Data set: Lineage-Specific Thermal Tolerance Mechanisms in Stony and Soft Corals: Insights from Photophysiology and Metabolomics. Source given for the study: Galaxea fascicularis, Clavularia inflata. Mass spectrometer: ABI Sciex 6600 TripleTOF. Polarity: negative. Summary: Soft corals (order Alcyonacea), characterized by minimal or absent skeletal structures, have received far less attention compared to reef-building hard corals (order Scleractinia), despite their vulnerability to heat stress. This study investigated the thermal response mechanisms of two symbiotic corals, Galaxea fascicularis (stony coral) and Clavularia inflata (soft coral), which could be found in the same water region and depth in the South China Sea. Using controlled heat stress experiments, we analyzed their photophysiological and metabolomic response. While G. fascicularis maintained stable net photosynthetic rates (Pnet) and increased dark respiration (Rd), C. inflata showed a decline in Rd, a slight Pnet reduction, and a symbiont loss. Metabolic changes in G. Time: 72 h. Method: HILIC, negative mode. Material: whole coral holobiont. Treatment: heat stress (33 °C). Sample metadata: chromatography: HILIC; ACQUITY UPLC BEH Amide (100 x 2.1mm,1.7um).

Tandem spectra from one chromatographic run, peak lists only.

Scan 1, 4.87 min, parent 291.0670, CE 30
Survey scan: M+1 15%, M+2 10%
strong (>30%): 254.951
medium (5-30%): 110.974

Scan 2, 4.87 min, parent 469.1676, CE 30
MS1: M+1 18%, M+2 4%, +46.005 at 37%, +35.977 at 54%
strong (>30%): 134.047
weak (<5%): 133.628

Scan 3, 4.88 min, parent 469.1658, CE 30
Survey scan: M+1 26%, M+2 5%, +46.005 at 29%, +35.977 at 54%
strong (>30%): 134.047

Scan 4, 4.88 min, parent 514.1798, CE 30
strong (>30%): 514.181
medium (5-30%): 281.113 330.086 422.136 478.101 496.277

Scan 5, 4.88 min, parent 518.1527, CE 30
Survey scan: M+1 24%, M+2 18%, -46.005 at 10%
strong (>30%): 138.057 168.065 202.056
medium (5-30%): 360.042

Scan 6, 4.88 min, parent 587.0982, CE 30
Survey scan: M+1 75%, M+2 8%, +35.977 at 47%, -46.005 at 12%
strong (>30%): 116.928

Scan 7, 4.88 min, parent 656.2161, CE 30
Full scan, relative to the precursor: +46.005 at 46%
strong (>30%): 656.220
medium (5-30%): 596.220

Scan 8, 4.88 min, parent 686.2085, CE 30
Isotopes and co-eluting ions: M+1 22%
strong (>30%): 216.031

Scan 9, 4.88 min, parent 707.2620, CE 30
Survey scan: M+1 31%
strong (>30%): 237.092
medium (5-30%): 265.149

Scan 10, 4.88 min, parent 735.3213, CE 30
strong (>30%): 265.148
weak (<5%): 134.053

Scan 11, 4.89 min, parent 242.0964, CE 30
strong (>30%): 61.989
medium (5-30%): 124.011

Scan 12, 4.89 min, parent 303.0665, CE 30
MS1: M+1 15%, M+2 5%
strong (>30%): 126.057 137.069 152.036 182.044 257.079
medium (5-30%): 100.003

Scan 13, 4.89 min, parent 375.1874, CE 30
strong (>30%): 59.015 217.003
medium (5-30%): 173.017 222.996 315.155

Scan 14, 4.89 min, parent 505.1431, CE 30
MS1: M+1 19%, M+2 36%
strong (>30%): 134.047
medium (5-30%): 469.148
weak (<5%): 442.147

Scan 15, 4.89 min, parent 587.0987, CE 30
strong (>30%): 116.927

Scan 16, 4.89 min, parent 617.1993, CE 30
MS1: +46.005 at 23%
strong (>30%): 129.018 147.026

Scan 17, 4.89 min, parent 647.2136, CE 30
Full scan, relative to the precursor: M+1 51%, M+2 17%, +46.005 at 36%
strong (>30%): 133.049 177.040 177.059

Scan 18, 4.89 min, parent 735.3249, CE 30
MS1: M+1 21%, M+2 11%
strong (>30%): 265.148

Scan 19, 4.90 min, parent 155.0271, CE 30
strong (>30%): 59.014

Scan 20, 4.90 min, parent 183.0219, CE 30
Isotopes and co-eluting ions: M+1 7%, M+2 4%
strong (>30%): 124.009

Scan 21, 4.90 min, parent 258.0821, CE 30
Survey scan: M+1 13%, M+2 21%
strong (>30%): 114.056 116.073
medium (5-30%): 59.016

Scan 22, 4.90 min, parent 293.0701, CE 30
strong (>30%): 173.029 203.040 233.057
medium (5-30%): 101.004 148.989 233.044

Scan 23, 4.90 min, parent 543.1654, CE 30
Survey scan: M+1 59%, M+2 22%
strong (>30%): 72.995 134.057 367.105
medium (5-30%): 134.050

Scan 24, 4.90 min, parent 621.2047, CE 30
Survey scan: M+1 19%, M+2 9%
strong (>30%): 367.110 441.142
medium (5-30%): 441.121

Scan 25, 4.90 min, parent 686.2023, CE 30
strong (>30%): 216.035 216.047
medium (5-30%): 74.992 216.020

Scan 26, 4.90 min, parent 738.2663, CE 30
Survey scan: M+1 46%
strong (>30%): 268.094
medium (5-30%): 180.072
weak (<5%): 250.081

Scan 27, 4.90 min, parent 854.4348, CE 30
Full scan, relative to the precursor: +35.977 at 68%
strong (>30%): 824.427 854.424
medium (5-30%): 836.407

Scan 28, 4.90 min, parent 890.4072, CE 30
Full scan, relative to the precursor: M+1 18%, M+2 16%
strong (>30%): 824.452 854.433
medium (5-30%): 854.388

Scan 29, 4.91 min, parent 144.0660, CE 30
strong (>30%): 99.928

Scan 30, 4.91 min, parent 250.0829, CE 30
strong (>30%): 94.031 168.056
medium (5-30%): 112.039

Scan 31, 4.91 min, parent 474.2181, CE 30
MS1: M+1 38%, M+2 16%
strong (>30%): 386.165
medium (5-30%): 186.088 430.187 474.212
weak (<5%): 145.061 356.041

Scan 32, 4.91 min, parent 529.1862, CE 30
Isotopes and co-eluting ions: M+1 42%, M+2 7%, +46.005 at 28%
strong (>30%): 134.046
weak (<5%): 275.057

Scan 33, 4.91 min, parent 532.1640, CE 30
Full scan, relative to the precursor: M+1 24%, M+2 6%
strong (>30%): 61.988

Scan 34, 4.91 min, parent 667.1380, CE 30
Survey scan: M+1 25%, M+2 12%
strong (>30%): 667.140

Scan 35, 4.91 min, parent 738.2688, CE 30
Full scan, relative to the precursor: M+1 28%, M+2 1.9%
strong (>30%): 268.095
medium (5-30%): 250.073 250.095
weak (<5%): 180.082 667.154

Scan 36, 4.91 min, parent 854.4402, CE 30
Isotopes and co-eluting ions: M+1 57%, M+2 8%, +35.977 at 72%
strong (>30%): 824.429 854.432
medium (5-30%): 818.395 836.410 836.444

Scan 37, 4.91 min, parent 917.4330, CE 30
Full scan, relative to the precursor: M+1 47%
strong (>30%): 854.436
medium (5-30%): 824.430 917.432

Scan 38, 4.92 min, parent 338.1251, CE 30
strong (>30%): 248.977
medium (5-30%): 58.996 154.062 158.048 180.063 248.953

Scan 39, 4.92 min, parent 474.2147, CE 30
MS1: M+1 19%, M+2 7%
strong (>30%): 386.161
medium (5-30%): 430.184
weak (<5%): 186.080 412.186

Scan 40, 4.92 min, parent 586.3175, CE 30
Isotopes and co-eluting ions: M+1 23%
strong (>30%): 586.326 586.348

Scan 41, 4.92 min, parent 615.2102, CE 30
strong (>30%): 61.988 597.285
medium (5-30%): 198.075

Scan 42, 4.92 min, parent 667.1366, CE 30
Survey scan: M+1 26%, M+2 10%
strong (>30%): 667.141

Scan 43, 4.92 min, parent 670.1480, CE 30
strong (>30%): 667.143 670.157
medium (5-30%): 626.410

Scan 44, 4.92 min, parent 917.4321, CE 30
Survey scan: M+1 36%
strong (>30%): 854.454 917.432
medium (5-30%): 824.437 824.456 854.419
weak (<5%): 836.423 836.451

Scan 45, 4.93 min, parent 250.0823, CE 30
strong (>30%): 94.032 218.124
medium (5-30%): 93.046 112.041 144.056 205.124 220.145

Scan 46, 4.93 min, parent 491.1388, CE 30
strong (>30%): 61.988
medium (5-30%): 59.016 164.072

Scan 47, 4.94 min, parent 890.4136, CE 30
strong (>30%): 854.434 890.423
medium (5-30%): 824.422 824.459 836.446

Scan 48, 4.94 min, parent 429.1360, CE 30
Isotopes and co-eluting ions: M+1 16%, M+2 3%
strong (>30%): 61.989

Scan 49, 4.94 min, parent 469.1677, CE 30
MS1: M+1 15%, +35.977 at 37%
strong (>30%): 134.047
weak (<5%): 61.990

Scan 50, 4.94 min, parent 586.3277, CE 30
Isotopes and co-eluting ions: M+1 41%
strong (>30%): 586.323
medium (5-30%): 542.315
weak (<5%): 542.293

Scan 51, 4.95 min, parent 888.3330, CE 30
strong (>30%): 888.328 888.353
medium (5-30%): 888.386 888.449
